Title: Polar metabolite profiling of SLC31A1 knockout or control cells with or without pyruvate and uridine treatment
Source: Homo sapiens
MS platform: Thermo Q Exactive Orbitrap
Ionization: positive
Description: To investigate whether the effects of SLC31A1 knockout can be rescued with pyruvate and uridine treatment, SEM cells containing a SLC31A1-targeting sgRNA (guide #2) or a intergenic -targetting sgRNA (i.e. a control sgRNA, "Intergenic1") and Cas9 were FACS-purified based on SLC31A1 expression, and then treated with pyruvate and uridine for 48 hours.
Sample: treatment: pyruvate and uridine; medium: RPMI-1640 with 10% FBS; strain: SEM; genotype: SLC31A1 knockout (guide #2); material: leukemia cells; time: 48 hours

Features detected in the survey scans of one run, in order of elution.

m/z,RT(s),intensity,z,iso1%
544.753,1110,3.9e4,-,-
592.775,1110,3.5e4,-,-
166.050,1110,3.5e4,-,-
160.890,1110,3.4e4,-,-
636.736,1110,3.4e4,-,-
618.700,1110,3.3e4,-,-
208.060,1110,3.1e4,-,-
460.769,1110,3.0e4,-,-
160.896,1111,1.6e5,-,-
340.803,1111,9.9e4,-,-
466.777,1111,9.6e4,-,-
634.738,1111,8.1e4,-,-
360.813,1111,6.1e4,-,-
762.680,1111,5.5e4,-,-
460.743,1111,5.5e4,-,-
346.837,1111,5.5e4,-,-
126.055,1111,5.0e4,-,-
756.670,1111,4.9e4,-,-
514.802,1111,4.9e4,-,-
672.696,1111,4.2e4,-,-
778.656,1111,3.9e4,-,-
948.683,1111,3.7e4,-,-
566.731,1111,3.7e4,-,-
528.714,1111,3.5e4,-,-
446.793,1111,3.5e4,-,-
526.716,1113,1.0e5,-,-
444.794,1113,8.1e4,-,-
594.723,1113,6.8e4,-,-
504.734,1113,5.0e4,-,-
322.857,1113,4.9e4,-,-
177.066,1113,4.6e4,-,-
712.711,1113,4.4e4,-,-
232.841,1113,4.3e4,-,-
314.787,1113,4.2e4,-,-
610.692,1113,4.0e4,-,-
250.051,1113,4.0e4,-,-
212.912,1113,3.3e4,-,-
290.268,1113,3.2e4,-,-
167.154,1113,3.0e4,-,-
309.226,1113,3.0e4,-,-
542.690,1113,2.9e4,-,-
138.919,1114,6.4e4,-,-
96.044,1114,5.2e4,-,-
452.321,1114,4.9e4,-,-
902.657,1114,4.2e4,-,-
175.090,1116,5.0e4,-,-
123.055,1117,1.6e5,-,-
203.223,1117,1.3e5,-,-
194.118,1117,1.0e5,-,-
160.909,1117,9.1e4,-,-
128.949,1117,8.7e4,-,-
156.945,1117,8.0e4,-,-
228.196,1119,1.2e5,-,-
329.004,1119,7.4e4,-,-
690.716,1119,3.5e4,-,-
163.133,1126,5.0e4,-,-
832.755,1126,3.0e4,-,-
129.066,1128,4.0e4,-,-
357.858,1128,3.4e4,-,-
128.949,1129,6.2e4,-,-
399.249,1129,4.5e4,-,-
798.743,1129,3.1e4,-,-
130.142,1132,3.0e4,-,-
88.076,1134,2.8e5,-,-
140.971,1136,1.7e5,-,-
568.782,1136,1.4e5,-,-
670.800,1136,6.4e4,-,-
630.780,1136,6.3e4,-,-
608.776,1136,5.0e4,-,-
652.765,1136,4.9e4,-,-
314.902,1136,4.7e4,-,-
674.742,1136,4.5e4,-,-
736.746,1136,3.8e4,-,-
436.839,1136,3.3e4,-,-
916.738,1136,2.9e4,-,-
446.845,1137,2.0e5,-,-
502.812,1137,1.5e5,-,-
402.881,1137,1.2e5,-,-
424.863,1137,1.0e5,-,-
195.123,1137,9.4e4,-,-
552.811,1137,7.7e4,-,-
570.844,1137,6.5e4,-,-
648.818,1137,6.3e4,-,-
692.778,1137,5.8e4,-,-
754.776,1137,4.3e4,-,-
900.763,1137,3.8e4,-,-
592.827,1137,3.7e4,-,-
698.787,1137,3.4e4,-,-
838.758,1137,3.3e4,-,-
816.780,1137,2.9e4,-,-
380.873,1139,3.0e5,-,-
608.802,1139,6.2e4,-,-
508.846,1139,5.1e4,-,-
854.732,1139,3.9e4,-,-
716.824,1139,3.6e4,-,-
158.165,1140,7.1e4,-,-
128.959,1140,5.1e4,-,-
208.154,1140,3.3e4,-,-
484.894,1140,3.2e4,-,-
676.803,1140,3.2e4,-,-
143.154,1140,3.1e4,-,-
486.838,1142,1.0e5,-,-
120.065,1142,6.8e4,-,-
714.762,1142,4.7e4,-,-
658.773,1142,3.5e4,-,-
530.829,1143,3.9e4,-,-
548.865,1143,3.8e4,-,-
115.050,1143,3.7e4,-,-
159.186,1143,3.2e4,-,-
654.826,1145,4.4e4,-,-
632.843,1145,3.8e4,-,-
160.016,1145,3.0e4,-,-
158.081,1150,3.0e4,-,-
151.096,1151,5.1e4,-,-
286.928,1154,3.5e4,-,-
292.908,1156,3.2e4,-,-
147.055,1156,3.1e4,-,-
480.817,1156,3.0e4,-,-
123.055,1157,1.2e5,-,-
308.881,1159,4.0e4,-,-
241.155,1161,4.6e4,-,-
135.055,1162,3.0e4,-,-
151.087,1168,3.0e4,-,-
226.180,1170,1.2e5,-,-
172.133,1170,9.5e4,1,14
234.923,1173,3.1e4,-,-
118.086,1175,3.2e5,-,-
88.076,1175,2.3e5,-,-
367.092,1175,3.0e4,-,-
152.047,1176,1.7e5,-,-
144.066,1176,3.0e4,-,-
239.139,1181,1.8e5,-,-
130.050,1181,1.2e5,-,-
244.190,1182,8.8e4,-,-
129.139,1184,3.0e5,-,-
312.900,1184,6.7e4,-,-
155.045,1186,6.9e4,-,-
202.918,1186,5.9e4,-,-
165.068,1187,3.7e4,-,-
164.930,1187,3.0e4,-,-
218.949,1192,7.1e4,-,-
300.896,1192,3.2e4,-,-
394.846,1192,3.0e4,-,-
188.176,1193,4.4e4,-,-
102.013,1193,3.1e4,-,-
182.077,1195,1.4e5,-,-
362.897,1195,5.4e4,-,-
125.038,1195,3.0e4,-,-
226.937,1197,5.5e4,-,-
273.960,1197,4.9e4,-,-
141.051,1197,3.7e4,-,-
257.038,1197,3.0e4,-,-
454.814,1197,2.9e4,-,-
161.050,1198,3.1e5,-,-
143.040,1198,2.8e5,-,-
123.040,1198,1.8e5,-,-
197.017,1198,1.3e5,-,-
296.925,1198,1.3e5,-,-
274.994,1198,6.4e4,-,-
166.064,1198,5.5e4,-,-
219.983,1198,4.1e4,-,-
215.028,1198,4.0e4,-,-
293.004,1198,3.3e4,-,-
400.855,1198,2.9e4,-,-
